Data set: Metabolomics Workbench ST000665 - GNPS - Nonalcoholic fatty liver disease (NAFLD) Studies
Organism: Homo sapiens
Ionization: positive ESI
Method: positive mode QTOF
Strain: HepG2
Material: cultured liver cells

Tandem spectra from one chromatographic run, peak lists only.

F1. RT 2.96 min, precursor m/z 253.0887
BEGIN PEAKS
	59.0632 39
	88.9366 3
	114.9533 3
	116.9682 66
	134.9786 6
	152.9897 3
	195.0359 100
	253.0902 7
END PEAKS

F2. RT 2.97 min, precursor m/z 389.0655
BEGIN PEAKS
	116.9682 31
	134.9784 4
	152.9893 2
	195.0362 100
	329.0085 2
	371.0533 20
	389.0617 6
END PEAKS

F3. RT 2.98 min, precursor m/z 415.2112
BEGIN PEAKS
	59.0631 14
	100.1168 1
	119.0848 4
	195.0410 1
	221.0885 2
	232.9821 1
	233.9849 1
	287.2386 1
	295.1988 3
	303.0804 5
	303.0979 2
	351.2993 4
	355.2587 1
	369.3123 2
	380.3062 2
	397.3156 4
	397.3410 1
	398.3108 1
	415.2093 100
END PEAKS

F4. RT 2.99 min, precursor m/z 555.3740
BEGIN PEAKS
	122.0716 30
	126.0386 3
	195.0424 2
	207.0309 4
	208.0311 3
	223.0632 12
	224.0627 8
	225.0456 1
	267.0005 7
	267.9991 6
	281.0523 6
	282.0520 8
	297.0789 2
	298.0798 4
	341.0157 2
	342.0105 2
	355.0706 17
	356.0709 35
	371.1006 18
	372.1019 42
	379.2823 2
	434.3085 33
	495.1964 1
	497.2747 3
	520.1384 2
	538.1527 7
	538.4374 2
	555.3719 100
END PEAKS

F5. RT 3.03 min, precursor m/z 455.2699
BEGIN PEAKS
	184.0736 5
	195.0382 2
	201.0461 1
	261.1076 3
	261.1329 1
	321.2091 100
	335.2249 74
	336.2296 4
	336.9481 1
	339.2209 12
	352.3905 1
	353.2379 9
	356.2266 1
	381.1615 1
	394.7743 1
	394.9873 1
	395.2466 38
	397.3398 3
	437.3388 2
	455.2673 74
END PEAKS

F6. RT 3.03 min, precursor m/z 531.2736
BEGIN PEAKS
	91.0573 1
	119.0849 49
	122.0727 17
	123.0745 5
	133.0620 6
	133.0668 4
	195.0345 7
	199.1147 3
	217.1260 3
	235.1439 3
	235.1567 2
	263.1175 3
	263.1368 5
	307.1110 9
	337.2409 3
	390.9795 6
	397.1944 11
	397.2028 4
	410.2892 19
	411.1776 14
	411.1951 3
	531.2777 100
END PEAKS

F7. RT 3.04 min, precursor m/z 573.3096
BEGIN PEAKS
	116.9702 2
	195.0354 11
	217.0172 100
	235.0258 1
	379.2825 18
	453.1982 3
	455.2661 1
	493.2098 2
	513.1986 3
	513.2466 2
	528.6828 1
	573.3107 28
END PEAKS

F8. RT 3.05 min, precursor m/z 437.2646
BEGIN PEAKS
	59.0629 57
	125.0010 4
	184.0663 4
	184.0800 14
	195.0381 37
	196.0415 2
	256.9637 65
	274.9796 11
	316.8991 9
	336.1906 3
	336.2307 16
	354.2447 12
	366.3139 3
	377.1993 28
	384.3409 39
	420.3253 10
	437.2699 100
END PEAKS

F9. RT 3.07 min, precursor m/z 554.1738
BEGIN PEAKS
	73.0485 3
	147.0650 1
	207.0321 10
	223.0632 28
	225.0443 3
	265.0249 2
	266.9995 22
	281.0509 27
	285.0056 3
	297.0812 6
	299.0626 3
	315.0920 1
	339.0392 1
	341.0182 3
	355.0698 76
	369.9220 2
	371.1003 100
	429.0832 2
	445.1126 2
	445.1299 1
	503.1015 2
	519.1364 4
	537.1509 7
	537.4391 1
	554.1734 18
END PEAKS

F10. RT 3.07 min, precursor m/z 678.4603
BEGIN PEAKS
	133.0632 1
	177.0900 10
	184.0721 12
	195.0274 1
	195.0370 1
	281.0508 1
	322.2085 1
	460.1546 1
	460.1744 1
	476.1707 1
	484.3795 1
	519.4000 1
	618.2367 1
	618.3034 1
	660.4338 3
	661.4672 1
	678.4617 100
END PEAKS

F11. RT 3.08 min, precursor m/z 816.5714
BEGIN PEAKS
	184.0727 29
	339.2880 3
	613.4708 2
	613.5078 2
	621.5055 2
	622.3837 3
	639.4886 7
	657.5062 12
	675.4968 2
	675.5215 4
	757.4329 2
	762.5156 2
	780.5123 10
	780.5524 8
	798.5464 100
END PEAKS

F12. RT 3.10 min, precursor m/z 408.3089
BEGIN PEAKS
	81.0198 12
	94.0265 5
	108.0434 1
	122.0570 1
	136.0732 3
	149.0231 6
	150.0882 5
	151.0965 2
	164.1045 6
	178.1206 6
	179.1302 1
	192.1348 6
	195.0369 1
	195.1231 3
	206.1495 8
	220.1671 6
	221.1748 65
	222.1847 5
	236.1628 4
	248.1619 6
	249.1698 3
	250.1773 100
	266.1726 35
	362.3018 21
	391.2859 2
	391.3365 2
	406.2908 20
	408.3076 78
END PEAKS
